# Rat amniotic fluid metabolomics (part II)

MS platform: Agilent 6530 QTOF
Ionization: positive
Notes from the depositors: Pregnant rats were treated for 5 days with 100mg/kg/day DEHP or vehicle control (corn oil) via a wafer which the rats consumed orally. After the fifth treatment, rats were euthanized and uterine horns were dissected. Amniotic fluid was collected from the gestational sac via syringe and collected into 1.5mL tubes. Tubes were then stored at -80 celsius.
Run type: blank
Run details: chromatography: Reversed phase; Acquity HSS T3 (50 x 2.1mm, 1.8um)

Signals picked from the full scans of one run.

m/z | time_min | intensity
271.161 | 21.76 | 6.1e3
626.279 | 21.76 | 5.0e3
286.137 | 21.76 | 4.9e3
450.760 | 21.76 | 4.7e3
209.605 | 21.76 | 4.5e3
439.762 | 21.76 | 4.4e3
292.637 | 21.76 | 3.9e3
307.121 | 21.76 | 3.9e3
400.379 | 21.77 | 1.1e4
515.772 | 21.77 | 8.7e3
689.397 | 21.77 | 5.7e3
257.616 | 21.77 | 5.5e3
402.240 | 21.77 | 4.7e3
528.295 | 21.77 | 4.2e3
394.326 | 21.77 | 4.1e3
473.254 | 21.78 | 2.4e4
257.226 | 21.78 | 1.0e4
265.626 | 21.78 | 1.0e4
535.227 | 21.78 | 7.3e3
307.229 | 21.78 | 6.1e3
503.770 | 21.78 | 5.3e3
503.336 | 21.78 | 5.3e3
385.378 | 21.78 | 3.8e3
512.336 | 21.78 | 1.3e4
534.317 | 21.78 | 1.2e4
535.313 | 21.78 | 5.1e3
230.119 | 21.78 | 4.9e3
373.237 | 21.78 | 4.5e3
506.331 | 21.78 | 3.6e3
500.279 | 21.79 | 2.2e4
269.617 | 21.79 | 1.1e4
286.236 | 21.79 | 5.1e3
521.327 | 21.79 | 4.3e3
459.240 | 21.79 | 4.3e3
308.223 | 21.79 | 3.6e3
260.640 | 21.80 | 1.8e4
337.225 | 21.80 | 1.5e4
351.247 | 21.80 | 3.8e3
504.308 | 21.81 | 2.5e4
281.245 | 21.81 | 1.3e4
505.327 | 21.81 | 9.0e3
299.258 | 21.81 | 7.1e3
537.315 | 21.81 | 6.2e3
261.151 | 21.81 | 5.1e3
491.771 | 21.81 | 4.1e3
338.224 | 21.81 | 3.6e3
415.763 | 21.82 | 1.2e4
275.627 | 21.83 | 2.0e4
276.625 | 21.83 | 8.8e3
525.298 | 21.83 | 6.6e3
274.124 | 21.83 | 4.6e3
258.651 | 21.83 | 4.0e3
578.277 | 21.83 | 2.0e4
274.627 | 21.83 | 9.2e3
522.286 | 21.83 | 9.1e3
355.186 | 21.83 | 8.9e3
759.954 | 21.83 | 8.2e3
574.265 | 21.83 | 8.2e3
532.280 | 21.83 | 8.2e3
524.291 | 21.83 | 8.0e3
268.638 | 21.83 | 7.7e3
584.292 | 21.83 | 6.4e3
425.219 | 21.83 | 6.4e3
987.639 | 21.83 | 4.9e3
295.616 | 21.83 | 4.4e3
308.616 | 21.84 | 9.5e3
492.280 | 21.84 | 4.1e3
452.280 | 21.85 | 1.1e4
245.617 | 21.85 | 4.2e3
399.261 | 21.85 | 3.6e3
521.313 | 21.86 | 4.8e3
255.231 | 21.86 | 4.2e3
507.315 | 21.86 | 3.7e3
417.752 | 21.87 | 1.5e4
295.224 | 21.87 | 8.5e3
426.756 | 21.87 | 6.6e3
429.266 | 21.87 | 3.6e3
477.319 | 21.88 | 2.5e4
345.240 | 21.88 | 2.0e4
359.192 | 21.88 | 1.8e4
285.222 | 21.88 | 1.1e4
309.216 | 21.88 | 1.1e4
191.607 | 21.88 | 5.5e3
327.237 | 21.88 | 5.3e3
493.803 | 21.88 | 5.1e3
346.249 | 21.88 | 4.8e3
353.259 | 21.88 | 4.1e3
325.216 | 21.88 | 4.1e3
247.147 | 21.88 | 8.7e3
481.793 | 21.88 | 7.9e3
331.227 | 21.88 | 6.0e3
493.293 | 21.88 | 5.9e3
469.358 | 21.88 | 5.4e3
361.227 | 21.88 | 4.9e3
437.322 | 21.88 | 4.6e3
305.246 | 21.89 | 2.4e4
369.241 | 21.89 | 1.6e4
469.266 | 21.89 | 8.5e3
297.240 | 21.89 | 8.4e3
443.299 | 21.89 | 7.7e3
329.247 | 21.89 | 5.4e3
392.313 | 21.89 | 3.6e3
140.994 | 21.90 | 1.2e4
454.386 | 21.90 | 1.2e4
349.238 | 21.90 | 5.6e3
277.214 | 21.90 | 4.2e3
337.106 | 21.90 | 3.7e3
101.965 | 21.91 | 5.8e3
502.348 | 21.91 | 4.0e3
274.628 | 21.91 | 3.9e3
341.266 | 21.92 | 1.2e4
600.281 | 21.93 | 6.8e3
321.624 | 21.93 | 1.1e4
785.968 | 21.93 | 1.0e4
487.323 | 21.93 | 9.4e3
397.308 | 21.93 | 7.7e3
415.318 | 21.93 | 5.9e3
535.293 | 21.93 | 5.7e3
536.288 | 21.93 | 3.7e3
604.291 | 21.94 | 2.8e4
548.299 | 21.94 | 1.6e4
289.632 | 21.94 | 1.6e4
287.634 | 21.94 | 1.1e4
573.306 | 21.94 | 1.1e4
281.645 | 21.94 | 1.0e4
558.293 | 21.94 | 9.2e3
801.981 | 21.94 | 8.6e3
372.526 | 21.94 | 8.1e3
240.101 | 21.94 | 7.7e3
271.659 | 21.94 | 6.0e3
287.134 | 21.94 | 6.0e3
832.967 | 21.94 | 5.2e3
546.794 | 21.94 | 4.6e3
594.265 | 21.94 | 4.1e3
807.964 | 21.94 | 3.8e3
622.265 | 21.94 | 3.7e3
574.298 | 21.94 | 3.6e3
810.975 | 21.95 | 1.2e4
184.073 | 21.95 | 5.5e3
561.303 | 21.95 | 5.3e3
104.107 | 21.96 | 1.8e4
563.309 | 21.96 | 1.2e4
779.969 | 21.96 | 9.6e3
518.794 | 21.96 | 7.3e3
529.297 | 21.96 | 5.7e3
585.308 | 21.96 | 4.4e3
532.308 | 21.97 | 2.1e4
500.277 | 21.97 | 1.6e4
501.296 | 21.97 | 1.6e4
507.307 | 21.97 | 7.6e3
791.972 | 21.97 | 6.9e3
538.303 | 21.97 | 6.0e3
822.977 | 21.97 | 5.3e3
997.622 | 21.97 | 4.1e3
302.620 | 21.97 | 3.8e3
258.625 | 21.98 | 2.2e4
530.291 | 21.98 | 1.3e4
300.634 | 21.98 | 1.1e4
509.333 | 21.98 | 8.5e3
499.285 | 21.98 | 7.6e3
628.292 | 21.98 | 7.5e3
269.626 | 21.98 | 5.5e3
572.293 | 21.98 | 5.1e3
274.147 | 21.98 | 4.4e3
553.310 | 21.98 | 3.7e3
303.647 | 21.98 | 2.5e4
511.786 | 21.98 | 4.2e3
524.278 | 21.99 | 2.0e4
363.310 | 21.99 | 1.1e4
195.122 | 21.99 | 6.2e3
380.333 | 21.99 | 5.4e3
201.133 | 21.99 | 5.2e3
454.332 | 21.99 | 4.9e3
382.272 | 21.99 | 4.4e3
282.625 | 22.00 | 1.9e4
525.289 | 22.00 | 6.1e3
331.224 | 22.01 | 2.1e4
145.954 | 22.01 | 1.5e4
508.341 | 22.01 | 8.3e3
319.225 | 22.01 | 4.8e3
142.988 | 22.01 | 4.8e3
510.337 | 22.01 | 4.1e3
331.226 | 22.02 | 2.1e4
99.970 | 22.02 | 1.5e4
273.650 | 22.02 | 4.7e3
453.303 | 22.02 | 4.2e3
223.146 | 22.03 | 2.5e4
407.336 | 22.03 | 2.4e4
491.294 | 22.03 | 2.2e4
424.363 | 22.03 | 1.6e4
239.150 | 22.03 | 9.2e3
169.106 | 22.03 | 5.7e3
425.361 | 22.03 | 4.4e3
353.258 | 22.03 | 3.9e3
457.295 | 22.03 | 3.9e3
281.247 | 22.03 | 2.2e4
306.175 | 22.03 | 2.2e4
535.316 | 22.03 | 2.0e4
324.149 | 22.03 | 1.4e4
315.232 | 22.03 | 1.2e4
